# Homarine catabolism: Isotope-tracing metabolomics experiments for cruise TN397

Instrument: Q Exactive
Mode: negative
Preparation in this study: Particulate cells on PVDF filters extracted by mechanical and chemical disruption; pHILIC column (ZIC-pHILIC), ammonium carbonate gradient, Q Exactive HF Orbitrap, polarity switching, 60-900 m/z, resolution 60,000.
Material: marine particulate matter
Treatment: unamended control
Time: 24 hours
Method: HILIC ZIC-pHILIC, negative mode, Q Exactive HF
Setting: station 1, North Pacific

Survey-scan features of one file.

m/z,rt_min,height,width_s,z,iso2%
188.094,16.71,5.7e4,32,-,-
218.105,16.71,4.3e4,9,-,-
110.037,16.71,4.3e4,8,-,-
118.941,16.71,4.1e4,20,-,-
220.084,16.71,3.9e4,8,-,-
194.906,16.72,1.0e5,44,-,-
115.006,16.72,5.0e4,12,-,-
208.950,16.72,4.4e4,11,-,-
108.019,16.74,3.9e5,53,-,-
162.067,16.74,3.6e5,39,-,-
175.062,16.74,3.6e5,42,-,-
177.078,16.74,2.4e5,60,-,-
161.046,16.74,2.1e5,45,-,-
140.046,16.74,2.0e5,44,-,-
166.062,16.74,1.9e5,45,-,-
123.019,16.74,1.9e5,21,-,-
173.083,16.74,1.8e5,43,-,-
173.046,16.74,1.7e5,45,-,-
104.024,16.74,1.7e5,21,-,-
160.062,16.74,1.4e5,16,-,-
107.037,16.74,1.1e5,7,-,-
156.056,16.74,1.0e5,23,-,-
215.074,16.74,9.5e4,40,-,-
183.067,16.74,9.2e4,49,-,-
95.060,16.74,8.8e4,49,-,-
200.058,16.74,8.6e4,14,-,-
158.072,16.74,7.9e4,46,-,-
148.062,16.74,7.8e4,40,-,-
137.071,16.74,7.7e4,38,-,-
96.019,16.74,7.3e4,32,-,-
139.062,16.74,6.4e4,4,-,-
96.044,16.74,6.4e4,55,-,-
199.074,16.74,6.4e4,34,-,-
239.106,16.74,5.7e4,40,-,-
109.003,16.74,5.7e4,9,-,-
147.056,16.74,5.4e4,55,-,-
121.059,16.74,5.4e4,50,-,-
112.051,16.74,5.4e4,42,-,-
61.010,16.74,5.3e4,7,-,-
114.933,16.74,4.9e4,42,-,-
112.003,16.74,4.9e4,13,-,-
126.019,16.74,4.8e4,19,-,-
119.048,16.74,4.7e4,11,-,-
107.060,16.74,4.2e4,10,-,-
210.908,16.74,4.1e4,24,-,-
116.024,16.75,2.5e5,54,-,-
202.073,16.75,1.9e5,41,-,-
188.954,16.75,6.3e4,24,-,-
192.972,16.75,5.8e4,7,-,-
203.057,16.75,5.4e4,43,-,-
119.043,16.75,4.6e4,36,-,-
144.020,16.75,4.3e4,9,-,-
164.939,16.75,4.2e4,27,-,-
218.068,16.75,4.1e4,6,-,-
172.062,16.77,2.1e5,44,-,-
187.062,16.77,1.9e5,44,-,-
97.003,16.77,8.6e4,33,-,-
167.057,16.77,6.5e4,55,-,-
123.038,16.77,5.1e4,19,-,-
215.094,16.77,4.0e4,7,-,-
94.004,16.79,1.4e5,41,-,-
188.057,16.79,1.0e5,31,-,-
149.054,16.79,7.6e4,16,-,-
146.055,16.79,7.1e4,42,-,-
164.065,16.79,5.8e4,37,-,-
123.067,16.79,5.0e4,22,-,-
153.066,16.79,4.7e4,12,-,-
182.057,16.79,4.4e4,37,-,-
207.088,16.79,4.1e4,20,-,-
256.947,16.80,4.9e4,18,-,-
213.089,16.82,8.9e4,12,-,-
155.036,16.82,7.3e4,17,-,-
157.011,16.82,6.6e4,84,-,-
125.071,16.82,5.8e4,47,-,-
124.014,16.82,5.3e4,13,-,-
122.024,16.82,4.9e4,11,-,-
151.051,16.83,9.3e4,22,-,-
85.040,16.83,7.1e4,63,-,-
227.069,16.83,5.2e4,37,-,-
82.048,16.83,4.6e4,22,-,-
113.023,16.83,4.0e4,15,-,-
99.008,16.83,3.9e4,10,-,-
228.070,16.87,5.2e4,19,-,-
83.032,16.87,4.1e4,12,-,-
65.997,16.88,4.3e5,45,-,-
96.008,16.88,1.7e5,45,-,-
139.050,16.88,1.6e5,44,-,-
79.029,16.88,1.1e5,38,-,-
142.040,16.88,1.1e5,34,-,-
84.044,16.88,9.0e4,27,-,-
66.017,16.88,7.3e4,17,-,-
169.051,16.88,6.9e4,42,-,-
211.074,16.88,5.4e4,27,-,-
138.030,16.90,1.4e5,44,-,-
156.942,16.90,9.9e4,56,-,-
228.089,16.90,9.1e4,47,-,-
99.055,16.90,5.9e4,61,-,-
207.953,16.90,3.9e4,9,-,-
134.894,16.91,1.5e5,40,-,-
120.019,16.91,1.5e5,45,-,-
230.105,16.91,5.7e4,49,-,-
132.039,16.91,5.7e4,17,-,-
155.045,16.91,5.2e4,5,-,-
176.057,16.93,5.6e4,16,-,-
112.003,16.93,4.8e4,4,-,-
160.070,16.93,4.4e4,25,-,-
80.024,16.94,7.1e4,54,-,-
192.972,16.94,5.7e4,11,-,-
162.030,16.94,5.3e4,44,-,-
92.959,16.94,5.2e4,71,-,-
136.891,16.96,5.7e4,15,-,-
164.939,16.96,4.4e4,4,-,-
115.029,16.97,1.0e5,37,-,-
156.041,16.97,4.6e4,14,-,-
123.030,16.99,6.5e4,45,-,-
146.046,16.99,5.0e4,14,-,-
94.040,17.01,9.2e4,43,-,-
191.093,17.01,8.1e4,52,-,-
124.059,17.01,4.5e4,32,-,-
210.078,17.02,9.8e4,43,-,-
115.014,17.02,8.9e4,15,-,-
143.036,17.02,7.9e4,24,-,-
172.051,17.02,6.5e4,18,-,-
108.044,17.02,6.1e4,58,-,-
149.035,17.02,5.9e4,38,-,-
136.014,17.02,4.9e4,17,-,-
119.048,17.02,4.6e4,7,-,-
213.088,17.02,4.4e4,10,-,-
121.003,17.02,3.9e4,5,-,-
144.056,17.04,2.2e5,44,-,-
127.050,17.04,1.3e5,44,-,-
137.046,17.04,1.1e5,13,-,-
151.062,17.04,1.0e5,18,-,-
174.067,17.04,9.9e4,44,-,-
204.089,17.04,7.9e4,46,-,-
205.073,17.04,7.8e4,37,-,-
137.054,17.04,6.3e4,46,-,-
84.044,17.04,6.2e4,34,-,-
211.074,17.04,6.0e4,8,-,-
152.082,17.04,5.4e4,17,-,-
126.019,17.04,5.0e4,17,-,-
115.006,17.04,4.6e4,41,-,-
158.055,17.04,4.4e4,25,-,-
229.084,17.04,4.3e4,11,-,-
150.067,17.05,4.7e5,40,-,-
149.046,17.05,3.1e5,42,-,-
84.019,17.05,2.1e5,47,-,-
150.030,17.05,1.4e5,41,-,-
61.002,17.05,1.4e5,7,-,-
119.061,17.05,1.2e5,45,-,-
185.083,17.05,1.1e5,11,-,-
178.062,17.05,8.7e4,44,-,-
132.019,17.05,8.1e4,44,-,-
176.082,17.05,8.0e4,27,-,-
158.035,17.05,7.7e4,34,-,-
168.041,17.05,7.3e4,34,-,-
85.003,17.05,6.7e4,37,-,-
118.004,17.05,5.6e4,36,-,-
127.014,17.05,5.3e4,37,-,-
131.043,17.05,4.9e4,22,-,-
110.037,17.05,4.7e4,13,-,-
152.917,17.05,4.0e4,44,-,-
162.078,17.07,1.0e5,21,-,-
139.062,17.07,4.3e4,7,-,-
159.031,17.08,6.6e4,24,-,-
141.030,17.08,5.8e4,46,-,-
219.089,17.08,4.8e4,35,-,-
96.019,17.08,4.5e4,29,-,-
93.019,17.08,4.3e4,32,-,-
61.036,17.10,1.1e5,10,-,-
179.057,17.10,1.0e5,38,-,-
283.265,17.10,9.3e4,7,-,-
117.045,17.10,8.4e4,25,-,-
213.089,17.10,5.8e4,6,-,-
132.039,17.10,4.4e4,10,-,-
123.067,17.10,4.4e4,14,-,-
111.019,17.11,2.9e5,49,-,-
113.035,17.11,2.2e5,54,-,-
73.016,17.11,2.2e5,42,-,-
152.046,17.11,2.1e5,42,-,-
134.071,17.11,1.9e5,45,-,-
114.019,17.11,1.9e5,32,-,-
94.029,17.11,1.8e5,60,-,-
190.073,17.11,1.7e5,36,-,-
110.043,17.11,1.6e5,47,-,-
98.035,17.11,1.4e5,48,-,-
110.024,17.11,1.2e5,22,-,-
165.078,17.11,1.2e5,47,-,-
158.047,17.11,1.1e5,38,-,-
117.020,17.11,1.1e5,20,-,-
191.057,17.11,1.0e5,24,-,-
200.094,17.11,9.9e4,39,-,-
126.030,17.11,8.9e4,29,-,-
93.045,17.11,7.7e4,9,-,-
122.071,17.11,7.6e4,35,-,-
108.032,17.11,5.6e4,43,-,-
218.068,17.11,5.3e4,6,-,-
190.062,17.11,5.1e4,7,-,-
153.030,17.11,4.8e4,10,-,-
201.089,17.11,4.7e4,10,-,-
243.100,17.11,4.6e4,20,-,-
129.045,17.11,4.2e4,9,-,-
102.019,17.13,4.7e4,45,-,-
164.057,17.13,4.0e4,6,-,-
185.046,17.16,5.2e4,37,-,-
88.039,17.16,4.4e4,36,-,-
139.014,17.16,4.3e4,14,-,-
61.027,17.18,9.6e4,12,-,-
214.081,17.18,7.4e4,24,-,-
88.987,17.18,7.2e4,35,-,-
92.959,17.18,6.0e4,65,-,-
170.047,17.18,4.8e4,14,-,-
61.017,17.19,3.8e5,5,-,-
156.041,17.19,5.6e4,17,-,-
93.000,17.19,4.4e4,20,-,-
68.024,17.22,5.0e4,19,-,-
119.024,17.24,2.6e5,4,-,-
76.003,17.24,1.7e5,45,-,-
199.062,17.24,5.3e4,38,-,-
110.037,17.24,4.0e4,12,-,-
112.003,17.25,4.6e4,13,-,-
209.009,17.27,2.4e5,11,-,-
165.019,17.27,1.1e5,13,-,-
256.947,17.27,4.3e4,10,-,-
192.972,17.29,5.0e4,11,-,-
61.017,17.30,4.8e5,7,-,-
227.069,17.30,4.8e4,11,-,-
228.070,17.33,4.1e4,18,-,-
122.035,17.35,4.4e5,13,-,-
214.934,17.36,5.8e4,48,-,-
99.008,17.36,4.4e4,25,-,-
237.124,17.36,4.2e4,29,-,-
165.041,17.38,4.4e4,36,-,-
88.039,17.38,4.4e4,7,-,-
129.091,17.41,9.2e4,31,-,-
134.894,17.43,1.3e5,18,-,-
61.036,17.43,1.1e5,9,-,-
61.027,17.43,6.7e4,21,-,-
99.925,17.43,5.1e4,12,-,-
136.891,17.43,4.7e4,8,-,-
61.009,17.44,4.0e4,14,-,-
61.115,17.47,2.3e5,9,-,-
194.906,17.47,1.3e5,9,-,-
117.928,17.49,1.3e5,15,-,-
114.933,17.49,6.5e4,21,-,-
143.035,17.49,4.5e4,24,-,-
122.071,17.54,4.5e4,22,-,-
61.003,17.55,1.4e5,8,-,-
141.030,17.55,5.4e4,31,-,-
180.958,17.58,6.0e4,27,-,-
61.043,17.61,4.7e4,45,-,-
61.037,17.63,6.0e4,23,-,-
93.028,17.63,5.0e4,8,-,-
61.017,17.66,3.7e5,7,-,-
98.955,17.66,4.4e4,12,-,-
155.045,17.66,4.2e4,33,-,-
176.046,17.66,4.0e4,8,-,-
112.936,17.68,1.0e5,24,-,-
61.027,17.68,8.0e4,11,-,-
214.081,17.68,6.0e4,39,-,-
93.020,17.68,4.0e4,13,-,-
122.035,17.69,4.4e5,6,-,-
117.020,17.69,6.6e4,11,-,-
208.950,17.69,5.5e4,66,-,-
159.030,17.69,5.3e4,22,-,-
199.074,17.69,5.2e4,7,-,-
153.030,17.69,3.9e4,27,-,-
149.962,17.71,6.6e4,60,-,-
61.005,17.71,6.3e4,22,-,-
157.011,17.71,5.7e4,22,-,-
211.074,17.71,4.8e4,20,-,-
61.004,17.71,4.3e4,9,-,-
225.089,17.71,4.3e4,22,-,-
228.070,17.71,3.9e4,10,-,-
80.011,17.72,3.9e4,36,-,-
188.954,17.74,7.5e4,22,-,-
82.960,17.74,5.3e4,67,-,-
68.024,17.74,4.6e4,18,-,-
180.077,17.75,4.3e4,13,-,-
199.062,17.75,4.3e4,7,-,-
61.996,17.77,4.6e5,23,-,-
213.074,17.77,7.3e4,17,-,-
61.027,17.78,7.6e4,5,-,-
176.046,17.82,4.4e4,38,-,-
122.035,17.83,4.2e5,9,-,-
84.044,17.83,4.3e4,15,-,-
205.160,17.86,5.5e4,188,-,-
164.939,17.89,5.2e4,88,-,-
190.918,17.92,4.7e4,32,-,-
61.017,17.94,4.8e5,5,-,-
122.035,17.94,3.3e5,5,-,-
200.057,17.94,4.5e4,11,-,-
61.027,17.97,6.9e4,21,-,-
61.002,18.00,1.6e5,8,-,-
213.089,18.07,4.5e4,13,-,-
61.017,18.08,2.8e5,9,-,-
213.074,18.08,6.9e4,16,-,-
99.008,18.08,3.9e4,10,-,-
122.035,18.13,3.4e5,11,1,-
76.987,18.13,2.9e5,9,-,-
61.027,18.13,7.3e4,10,-,-
84.044,18.13,4.6e4,19,-,-
196.063,18.13,4.0e4,26,-,-
149.054,18.14,4.4e4,28,-,-
172.957,18.16,4.2e4,10,-,-
122.035,18.19,4.6e5,5,-,-
200.057,18.19,6.2e4,14,-,-
256.947,18.19,6.0e4,61,-,-
85.003,18.19,5.2e4,15,-,-
149.035,18.19,5.0e4,8,-,-
219.088,18.19,4.6e4,8,-,-
237.089,18.19,4.1e4,12,-,-
170.047,18.22,4.0e4,7,-,-
272.925,18.24,6.1e4,29,-,-
215.010,18.24,4.3e4,22,-,-
61.222,18.25,4.0e4,15,-,-
172.976,18.27,9.9e4,55,-,-
147.056,18.28,4.8e4,6,-,-
214.081,18.30,5.9e4,61,-,-
61.998,18.32,8.1e4,6,-,-
68.024,18.32,5.0e4,14,-,-
115.006,18.32,4.3e4,34,-,-
134.981,18.33,1.2e5,125,-,-
119.035,18.35,4.5e4,30,-,-
207.953,18.41,4.2e4,38,-,-
61.037,18.42,6.4e4,19,-,-
61.043,18.44,4.8e4,20,-,-
61.010,18.44,4.2e4,8,-,-
61.996,18.47,4.6e5,17,-,-
93.020,18.49,4.5e4,18,-,-
96.019,18.50,4.9e4,53,-,-
213.089,18.53,5.9e4,13,-,-
170.047,18.53,3.9e4,4,-,-
88.039,18.55,4.5e4,19,-,-
68.024,18.55,4.2e4,20,-,-
76.987,18.57,3.8e5,7,-,-
108.044,18.57,6.2e4,16,-,-
141.030,18.57,5.2e4,32,-,-
232.084,18.57,4.9e4,7,-,-
114.055,18.57,4.5e4,16,-,-
92.026,18.57,4.3e4,10,-,-
96.044,18.57,4.3e4,14,-,-
196.062,18.60,4.7e4,13,-,-
84.044,18.60,4.4e4,20,-,-
121.059,18.60,4.2e4,16,-,-
125.071,18.60,4.0e4,35,-,-
61.027,18.61,8.1e4,14,-,-
61.036,18.64,8.0e4,22,-,-
117.928,18.64,5.3e4,42,-,-
119.044,18.64,4.0e4,14,-,-
80.024,18.66,5.4e4,23,-,-
61.002,18.67,1.1e5,4,-,-
191.975,18.67,5.7e4,81,-,-
157.011,18.69,5.1e4,39,-,-
147.056,18.72,4.6e4,7,-,-
119.035,18.72,4.6e4,17,-,-
93.028,18.74,3.9e4,30,-,-
99.055,18.77,4.3e4,62,-,-
61.002,18.78,1.7e5,7,-,-
61.027,18.80,7.8e4,17,-,-
146.920,18.82,5.8e4,16,-,-
136.014,18.82,4.1e4,10,-,-
213.089,18.82,4.0e4,24,-,-
61.036,18.83,8.0e4,32,-,-
260.874,18.83,5.6e4,14,-,-
61.008,18.83,4.2e4,12,-,-
318.852,18.83,4.0e4,7,-,-
78.958,18.85,1.7e5,10,-,-
260.861,18.85,7.3e4,7,-,-
199.062,18.85,4.4e4,24,-,-
91.031,18.85,4.3e4,8,-,-
278.872,18.85,4.1e4,7,-,-
158.925,18.86,4.4e5,13,-,-
138.931,18.86,1.6e5,12,-,-
61.998,18.86,1.0e5,19,-,-
215.010,18.86,5.2e4,13,-,-
300.854,18.86,4.9e4,7,-,-
141.030,18.88,4.9e4,22,-,-
117.019,18.89,8.5e4,14,-,-
167.927,18.91,5.4e4,7,-,-
61.222,18.91,4.2e4,28,-,-
107.037,18.92,7.1e4,17,-,-
126.019,18.92,4.6e4,23,-,-
135.944,18.94,2.5e5,127,-,-
196.063,18.96,5.3e4,15,-,-
123.030,18.96,5.3e4,22,-,-
164.939,18.96,4.8e4,10,-,-
199.073,18.97,4.7e4,34,-,-
93.028,18.97,4.5e4,18,-,-
156.041,18.97,4.2e4,12,-,-
176.046,19.00,6.1e4,17,-,-
148.062,19.00,6.0e4,33,-,-
205.160,19.00,5.8e4,59,-,-
96.044,19.00,5.6e4,16,-,-
119.035,19.00,5.1e4,23,-,-
124.059,19.00,4.5e4,10,-,-
122.071,19.02,5.5e4,12,-,-
127.014,19.02,4.5e4,31,-,-
108.044,19.02,4.4e4,20,-,-
115.006,19.03,4.1e4,16,-,-
